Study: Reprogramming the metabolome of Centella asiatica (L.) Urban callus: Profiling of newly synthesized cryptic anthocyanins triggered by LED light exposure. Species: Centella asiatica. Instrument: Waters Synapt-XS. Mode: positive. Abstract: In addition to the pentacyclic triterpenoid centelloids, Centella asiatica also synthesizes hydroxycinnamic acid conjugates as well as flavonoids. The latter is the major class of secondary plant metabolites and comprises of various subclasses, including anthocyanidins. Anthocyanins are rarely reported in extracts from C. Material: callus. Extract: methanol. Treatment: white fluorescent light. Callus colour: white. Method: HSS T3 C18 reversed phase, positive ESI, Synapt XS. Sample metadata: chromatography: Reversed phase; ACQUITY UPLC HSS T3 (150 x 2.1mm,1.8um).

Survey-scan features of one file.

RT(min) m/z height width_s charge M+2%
10.30 1283.432 4.2e2 2 1 39
10.30 455.154 2.6e2 3 - -
10.30 669.303 6.2e2 3 - -
10.31 401.191 5.0e2 3 - -
10.31 664.350 4.4e2 3 1 -
10.31 1283.394 4.3e2 3 1 -
10.31 1283.450 2.9e2 2 - -
10.31 1278.462 2.9e2 2 1 30
10.31 1278.435 2.9e2 2 1 -
10.31 401.183 4.4e2 2 1 -
10.31 517.352 2.4e2 2 1 -
10.32 178.071 2.7e2 2 - -
10.34 643.289 4.2e2 4 - -
10.34 680.494 2.5e2 6 1 -
10.34 495.168 2.6e2 3 - -
10.35 536.316 3.1e2 1 - -
10.35 529.208 2.3e2 1 - -
10.35 613.274 3.3e2 4 - -
10.35 643.271 2.5e2 3 - -
10.36 387.174 2.4e2 3 - -
10.36 639.283 3.9e2 2 1 -
10.36 639.293 5.1e2 2 1 -
10.37 615.328 2.6e2 2 1 -
10.37 615.300 2.4e2 3 - -
10.37 577.234 2.6e2 2 - -
10.38 249.131 3.2e2 8 - -
10.38 613.268 3.3e2 3 - -
10.38 249.134 3.2e2 4 - -
10.39 433.181 3.4e2 2 - -
10.39 420.216 3.2e2 3 - -
10.39 664.358 2.4e2 2 - -
10.39 669.306 3.5e2 3 1 -
10.39 669.296 3.6e2 3 1 -
10.39 417.189 3.2e2 4 - -
10.39 664.348 2.4e2 3 1 -
10.40 495.172 2.9e2 3 - -
10.41 354.318 3.1e2 2 - -
10.41 428.297 5.7e2 2 - -
10.41 495.157 2.5e2 3 - -
10.42 321.137 7.8e2 3 - -
